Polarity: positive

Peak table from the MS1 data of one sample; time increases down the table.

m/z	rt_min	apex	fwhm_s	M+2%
957.540	0.79	3.4e1	3	-
1676.191	0.79	3.3e1	2	-
1117.471	0.79	4.7e1	3	-
1454.313	0.79	4.0e1	3	-
448.748	0.80	5.0e1	5	-
176.893	0.83	3.3e1	2	-
120.066	0.85	4.2e1	2	-
131.055	0.85	4.2e1	3	-
325.113	0.88	8.1e0	3	-
159.052	0.89	5.1e1	3	-
212.845	0.90	4.8e1	3	-
513.115	0.90	2.0e1	3	-
130.967	0.90	1.4e1	4	-
143.083	0.90	1.1e1	2	-
134.048	0.93	4.4e1	4	-
713.186	0.94	5.2e1	2	-
1049.309	0.94	3.9e1	3	-
133.062	0.94	2.6e1	5	-
120.061	0.94	1.3e1	4	-
136.064	0.95	5.2e1	3	-
259.086	0.95	3.8e1	3	-
115.040	0.95	3.1e1	3	-
112.051	0.95	3.1e1	2	-
725.186	0.96	5.0e1	4	-
485.119	0.96	4.4e1	3	-
152.059	0.96	3.6e1	2	-
728.145	0.96	2.0e1	3	-
146.092	0.96	4.2e1	2	-
337.083	0.97	5.2e1	4	-
531.068	0.97	3.2e1	4	-
386.023	0.97	2.0e1	3	-
141.957	1.00	1.9e1	3	-
174.895	1.03	1.6e1	4	-
315.935	1.04	1.6e1	4	-
293.006	1.06	1.4e1	3	-
324.002	1.06	1.4e1	4	-
367.995	1.06	1.2e1	8	-
359.917	1.06	8.1e0	5	-
159.945	1.08	1.2e1	7	-
205.952	1.10	2.9e1	8	-
334.967	1.10	2.0e1	8	-
247.965	1.10	6.1e0	3	-
322.964	1.11	3.3e1	3	-
277.030	1.12	3.9e1	8	-
185.012	1.12	3.1e1	4	-
184.079	1.12	9.1e0	4	-
294.005	1.12	6.1e0	3	-
111.030	1.12	6.1e0	4	-
130.050	1.13	2.5e1	6	-
264.024	1.13	1.2e1	3	-
143.034	1.13	1.2e1	5	-
133.056	1.13	1.1e1	5	-
143.953	1.13	7.1e0	4	-
148.064	1.14	3.1e1	13	-
362.998	1.14	3.0e1	4	-
247.037	1.15	2.2e1	8	-
123.052	1.15	6.1e0	4	-
129.022	1.16	9.9e0	4	-
217.951	1.16	6.1e0	4	-
325.038	1.17	2.7e1	5	-
276.122	1.18	4.9e1	6	-
158.964	1.18	2.6e1	8	-
383.083	1.18	1.2e1	5	-
101.026	1.18	7.1e0	3	-
130.964	1.19	1.9e1	12	-
396.038	1.21	1.4e1	4	-
115.034	1.21	1.3e1	4	-
275.992	1.22	1.6e1	8	-
259.965	1.22	1.5e1	10	-
322.082	1.23	8.1e0	4	-
145.969	1.23	1.1e1	3	-
143.034	1.24	1.0e1	3	-
205.952	1.24	9.1e0	5	-
111.027	1.24	8.1e0	4	-
113.964	1.25	3.0e1	8	-
152.057	1.27	3.7e1	5	-
128.952	1.27	2.9e1	6	-
114.973	1.29	8.3e0	10	-
276.120	1.29	7.1e0	4	-
115.042	1.29	1.4e1	12	-
136.062	1.31	3.9e1	3	-
435.023	1.31	8.1e0	5	-
143.959	1.32	1.6e1	7	-
115.039	1.32	1.5e1	11	-
643.171	1.32	6.1e0	5	-
161.091	1.33	3.9e1	4	-
193.919	1.33	7.1e0	5	-
158.965	1.34	2.9e1	5	-
157.038	1.34	8.0e0	3	-
301.923	1.34	6.1e0	3	-
127.039	1.35	9.7e0	8	-
143.036	1.36	2.2e1	5	-
285.953	1.36	1.2e1	3	-
128.950	1.37	2.4e1	5	-
222.064	1.37	1.3e1	4	-
307.043	1.38	7.1e0	4	-
104.111	1.39	1.9e1	4	-
186.956	1.39	8.1e0	8	-
227.015	1.40	2.0e1	4	-
113.023	1.40	1.9e1	5	-
130.968	1.40	2.0e1	2	-
130.055	1.40	1.4e1	4	-
381.078	1.41	2.0e1	5	-
189.040	1.41	1.7e1	6	-
117.937	1.41	9.1e0	8	-
406.146	1.42	7.4e0	5	-
104.106	1.43	1.9e1	3	-
269.970	1.44	1.3e1	5	-
297.080	1.45	6.1e0	3	-
118.083	1.45	1.1e1	6	-
187.019	1.46	1.0e1	4	-
123.009	1.47	3.3e1	3	-
320.149	1.47	2.0e1	4	-
116.073	1.48	1.1e1	3	-
643.162	1.49	2.2e1	5	-
175.026	1.50	3.4e1	4	-
193.037	1.51	1.8e1	3	-
215.015	1.51	4.5e1	5	-
335.951	1.51	4.2e1	4	-
263.958	1.51	3.1e1	4	-
348.070	1.51	2.9e1	4	-
116.066	1.51	8.1e0	4	-
201.958	1.52	3.0e1	7	-
346.123	1.53	3.5e1	4	-
188.089	1.53	1.6e1	5	-
102.093	1.53	1.0e1	7	-
104.106	1.56	1.4e1	4	-
145.928	1.56	9.1e0	4	-
158.004	1.56	1.3e1	6	-
189.037	1.56	7.1e0	5	-
130.963	1.58	2.2e1	6	-
153.041	1.59	1.2e1	4	-
130.049	1.60	4.5e1	5	-
322.592	1.62	1.4e1	6	-
297.093	1.62	8.1e0	5	-
112.966	1.62	1.1e1	6	-
514.126	1.64	1.5e1	4	-
211.966	1.64	1.2e1	5	-
128.954	1.66	3.1e1	6	-
241.150	1.66	7.1e0	3	-
124.049	1.67	2.3e1	6	-
643.160	1.67	2.1e1	4	-
117.935	1.67	1.4e1	7	-
385.079	1.67	1.1e1	5	-
127.039	1.67	8.1e0	7	-
104.108	1.69	1.1e1	6	-
158.003	1.69	9.1e0	4	-
115.037	1.69	8.1e0	3	-
643.167	1.70	2.8e1	6	-
182.083	1.71	2.4e1	8	-
130.054	1.71	1.7e1	3	-
114.965	1.71	7.1e0	2	-
128.950	1.72	3.2e1	4	-
130.048	1.73	2.8e1	3	-
166.061	1.73	2.2e1	2	-
135.948	1.77	1.0e1	7	-
643.156	1.78	2.5e1	3	-
514.119	1.78	2.5e1	6	-
142.954	1.78	6.1e0	3	-
330.063	1.78	2.3e1	3	-
202.949	1.81	6.4e0	5	-
145.933	1.82	1.6e1	6	-
114.971	1.83	1.2e1	6	-
127.036	1.83	8.1e0	4	-
158.963	1.84	5.0e1	18	-
128.951	1.85	3.3e1	8	-
229.155	1.86	5.0e1	7	-
169.016	1.86	6.1e0	5	-
111.025	1.87	8.1e0	6	-
102.087	1.88	1.0e1	8	-
113.964	1.89	4.4e1	10	-
119.047	1.89	3.8e1	3	-
538.121	1.89	3.6e1	5	-
298.564	1.89	2.7e1	4	-
667.066	1.89	1.8e1	4	-
259.048	1.89	1.3e1	3	-
130.050	1.89	4.5e1	4	-
269.158	1.89	3.6e1	5	-
217.948	1.89	1.2e1	5	-
243.049	1.89	8.1e0	4	-
142.047	1.92	9.1e0	4	-
130.010	1.92	8.1e0	8	-
130.004	1.93	1.2e1	4	-
112.960	1.93	9.2e0	5	-
213.116	1.93	8.6e0	5	-
117.932	1.95	7.1e0	3	-
260.165	1.97	2.9e1	3	-
368.154	1.97	8.1e0	5	-
121.062	1.99	1.2e1	3	-
247.128	2.00	1.9e1	3	-
182.079	2.00	7.1e0	4	-
113.965	2.02	4.5e1	3	-
375.197	2.02	1.1e1	4	-
258.142	2.03	2.3e1	4	-
116.070	2.04	2.2e1	3	-
288.205	2.04	1.2e1	6	-
111.022	2.04	6.1e0	4	-
284.093	2.05	4.3e1	3	-
102.011	2.08	1.1e1	4	-
241.156	2.10	1.7e1	9	-
